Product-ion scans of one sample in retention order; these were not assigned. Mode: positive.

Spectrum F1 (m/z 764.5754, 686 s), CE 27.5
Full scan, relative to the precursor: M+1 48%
faint (<10%) at m/z 60.0816,65.9695,65.9715,97.0077,101.1080,158.9646,482.3855,500.3948.
intense (>50%) at m/z 102.1283.

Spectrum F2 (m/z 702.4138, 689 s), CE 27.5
faint (<10%) at m/z 89.0604,97.0059,97.0088,133.0863,285.0087,294.9398,299.0621,314.8135,362.9266,684.3939,702.4143.
moderate (10-50%) at m/z 90.9771,158.9643.
intense (>50%) at m/z 226.9518.

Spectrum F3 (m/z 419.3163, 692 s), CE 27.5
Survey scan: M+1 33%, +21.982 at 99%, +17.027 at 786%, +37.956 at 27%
faint (<10%) at m/z 61.9424,96.0060,107.0494,164.1339,167.0344.
moderate (10-50%) at m/z 85.1019,97.0072,147.9985,164.9209,191.0708,209.0811.
intense (>50%) at m/z 57.0707,71.0863,149.0235.

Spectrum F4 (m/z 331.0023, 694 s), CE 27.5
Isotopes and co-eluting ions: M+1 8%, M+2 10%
faint (<10%) at m/z 80.9486,97.0086,100.9890,116.9952,160.0458,164.9217,174.9926,176.9895,204.9138,215.0834,216.0870,237.0468.
moderate (10-50%) at m/z 159.0420.
intense (>50%) at m/z 98.9848.

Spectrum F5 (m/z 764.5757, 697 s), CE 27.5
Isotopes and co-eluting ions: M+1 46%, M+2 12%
faint (<10%) at m/z 60.0816,90.9775,97.0071,101.1079,288.9225,500.3965.
intense (>50%) at m/z 102.1283.

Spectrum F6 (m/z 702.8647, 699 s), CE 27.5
faint (<10%) at m/z 57.0707,89.0604,97.0066,133.0863,140.1825,178.8960,216.9229,294.9402,362.9267,613.8879,663.1600.
moderate (10-50%) at m/z 90.9772,158.9644.
intense (>50%) at m/z 226.9518.

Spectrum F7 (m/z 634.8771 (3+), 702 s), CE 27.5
faint (<10%) at m/z 133.0856,219.1754,291.1599,294.9393,316.2005,347.2220,430.9152,529.4279,585.4900.
moderate (10-50%) at m/z 158.9644,259.1333,315.1960,362.9271.
intense (>50%) at m/z 226.9519.

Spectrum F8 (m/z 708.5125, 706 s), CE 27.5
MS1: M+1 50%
faint (<10%) at m/z 55.0294,57.0705,97.0084,232.9080,300.8952,368.8841,555.3242,663.4546,667.4497.
moderate (10-50%) at m/z 439.2044,607.3922,611.3867.
intense (>50%) at m/z 495.2669,551.3297.

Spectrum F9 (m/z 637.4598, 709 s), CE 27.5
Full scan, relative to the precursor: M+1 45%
faint (<10%) at m/z 61.9020,97.0055,97.0083,142.8448,294.9394,321.7415,321.8627,330.7104,346.3824,447.9700,525.1855,547.6658,581.2441.
intense (>50%) at m/z 637.4605.

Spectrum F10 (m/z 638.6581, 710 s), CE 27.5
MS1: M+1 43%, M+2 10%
faint (<10%) at m/z 60.0817,70.9386,70.9404,97.0083,226.9524.
intense (>50%) at m/z 102.1283.

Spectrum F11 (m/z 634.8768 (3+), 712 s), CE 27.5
faint (<10%) at m/z 280.1055,294.9388,335.1647,336.1680,337.1705,393.2339,430.9152,529.4255,585.4891.
moderate (10-50%) at m/z 158.9644,259.1334,315.1961,362.9265.
intense (>50%) at m/z 226.9519.

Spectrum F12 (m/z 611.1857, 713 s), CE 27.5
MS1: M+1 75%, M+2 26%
moderate (10-50%) at m/z 91.0580,97.0062,133.1047,239.0954,240.0951,285.0110,286.0096,299.0618,299.3055,300.0630,355.0704,419.9984.
intense (>50%) at m/z 74.0972,356.0709.

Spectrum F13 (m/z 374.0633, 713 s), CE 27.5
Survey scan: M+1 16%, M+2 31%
faint (<10%) at m/z 59.0009,129.0540,176.9897,316.3880,334.8943,347.4109,350.9325.
moderate (10-50%) at m/z 97.0056,97.0084,98.9848,174.9925,193.8975,213.1846.
intense (>50%) at m/z 66.0794.

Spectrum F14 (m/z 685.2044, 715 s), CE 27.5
moderate (10-50%) at m/z 73.0475,133.1048,167.0559,225.0435,239.0954,299.0622,355.0706,356.0709,420.0871,429.0892,430.0909.
intense (>50%) at m/z 91.0581,359.0290,360.0294.

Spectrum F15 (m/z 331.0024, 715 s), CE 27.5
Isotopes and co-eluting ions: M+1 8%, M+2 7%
faint (<10%) at m/z 65.9380,80.9486,97.0056,97.0086,100.9888,164.9215,174.9925,215.0835,216.0866,235.0506.
moderate (10-50%) at m/z 65.9360,159.0420,176.9896.
intense (>50%) at m/z 98.9848.

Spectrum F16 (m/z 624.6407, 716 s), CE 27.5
faint (<10%) at m/z 80.9485,97.0081,198.9573,281.2955,282.2795,299.3068,352.8987,420.8045,497.8990.
moderate (10-50%) at m/z 90.9772,158.9644,216.9231,226.9518.
intense (>50%) at m/z 88.1128.

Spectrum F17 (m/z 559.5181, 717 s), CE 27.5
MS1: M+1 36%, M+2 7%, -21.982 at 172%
faint (<10%) at m/z 559.4287,559.4468,559.6092.
intense (>50%) at m/z 559.5187.

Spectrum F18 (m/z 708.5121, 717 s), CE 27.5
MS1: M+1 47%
faint (<10%) at m/z 55.0297,97.0057,97.0092,232.9087,300.8954,368.8834,555.3250,611.3867,667.4509.
moderate (10-50%) at m/z 439.2043,607.3920,663.4548.
intense (>50%) at m/z 495.2669,551.3296.

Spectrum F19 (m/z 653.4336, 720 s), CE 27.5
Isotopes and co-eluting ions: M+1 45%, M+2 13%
moderate (10-50%) at m/z 59.9785,63.0878,71.0390,71.9927,90.9771,97.0052,146.9826,202.0080,226.9523,229.1998,304.6998,644.2316.
intense (>50%) at m/z 97.0086,653.4332.

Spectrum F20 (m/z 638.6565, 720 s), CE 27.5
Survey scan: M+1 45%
faint (<10%) at m/z 60.0816,70.9404,97.0074.
intense (>50%) at m/z 102.1283.

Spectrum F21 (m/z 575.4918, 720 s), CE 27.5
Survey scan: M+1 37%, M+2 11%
moderate (10-50%) at m/z 52.9849,79.0494,92.1208,95.0004,98.9401,126.8884,158.9644,218.9198,226.8546,243.9417,463.7120,483.6760.
intense (>50%) at m/z 97.0069,575.4882.

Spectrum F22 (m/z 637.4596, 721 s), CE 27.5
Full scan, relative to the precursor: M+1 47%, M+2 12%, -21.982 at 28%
faint (<10%) at m/z 97.0074,141.0596,180.9774,185.1281,222.8799,255.0804,286.1752,384.9944,459.6884,493.9765,525.1818,581.2450,622.4332.
intense (>50%) at m/z 637.4603.

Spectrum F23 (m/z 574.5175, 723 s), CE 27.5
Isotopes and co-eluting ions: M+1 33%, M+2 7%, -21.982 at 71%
faint (<10%) at m/z 97.0056,97.0087,127.8654,128.9537,193.0748,252.7412,278.6947,369.3520,438.1766,469.1966.
intense (>50%) at m/z 574.5182.

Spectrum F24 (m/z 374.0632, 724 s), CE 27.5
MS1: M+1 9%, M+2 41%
moderate (10-50%) at m/z 102.1283,127.1526,174.9925,197.1658,213.1851,276.7805,289.9585,317.8845,323.1378,334.8911.
intense (>50%) at m/z 97.0069,98.9848.

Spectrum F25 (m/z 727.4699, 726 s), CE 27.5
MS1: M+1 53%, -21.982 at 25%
faint (<10%) at m/z 65.9364,97.0065,712.4449.
intense (>50%) at m/z 727.4709.

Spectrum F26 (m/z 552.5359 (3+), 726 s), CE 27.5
faint (<10%) at m/z 222.8796,223.0639,232.9084,252.2690,290.8667,384.1450,415.1294,439.2036,534.5258.
moderate (10-50%) at m/z 282.2794,355.0704,440.2080,496.2708.
intense (>50%) at m/z 264.2690.

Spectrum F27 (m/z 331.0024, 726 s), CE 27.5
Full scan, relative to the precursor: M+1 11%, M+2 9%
faint (<10%) at m/z 66.0037,80.9486,97.0055,97.0085,100.9889,116.9955,140.0110,174.9925,204.9130,215.0834.
moderate (10-50%) at m/z 66.0056,159.0420,176.9898.
intense (>50%) at m/z 98.9848.

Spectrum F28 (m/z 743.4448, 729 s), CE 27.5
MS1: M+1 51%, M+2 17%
faint (<10%) at m/z 116.8705,282.7088,336.3633,387.3401,444.3871,480.9747,518.0626.
moderate (10-50%) at m/z 90.9774,97.0061,158.9642,216.9230,230.8467,440.1352.
intense (>50%) at m/z 743.4432.

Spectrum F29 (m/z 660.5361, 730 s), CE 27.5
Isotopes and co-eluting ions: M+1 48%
moderate (10-50%) at m/z 57.0707,80.9485,89.0604,97.0053,126.9833,212.1283,264.8395,264.8558,313.2753,339.2889,509.9583.
intense (>50%) at m/z 97.0080,283.2062,604.3513.

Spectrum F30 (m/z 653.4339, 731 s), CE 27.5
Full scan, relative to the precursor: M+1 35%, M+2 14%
moderate (10-50%) at m/z 102.9177,120.0783,182.8699,226.9522,257.1232,307.9629,347.4204,376.3278,407.9409,468.0080,547.5847,608.8567.
intense (>50%) at m/z 97.0068,653.4335.

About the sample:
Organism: Homo sapiens
Acquired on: Thermo Q Exactive Orbitrap
Study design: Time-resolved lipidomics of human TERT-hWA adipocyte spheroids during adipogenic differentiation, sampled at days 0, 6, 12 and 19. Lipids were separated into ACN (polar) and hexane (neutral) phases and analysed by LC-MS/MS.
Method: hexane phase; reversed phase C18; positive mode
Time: day 0
Material: Adipocyte spheroids
Treatment: adipogenic differentiation cocktail
Extract: hexane phase
Strain: TERT-hWA
Dataset: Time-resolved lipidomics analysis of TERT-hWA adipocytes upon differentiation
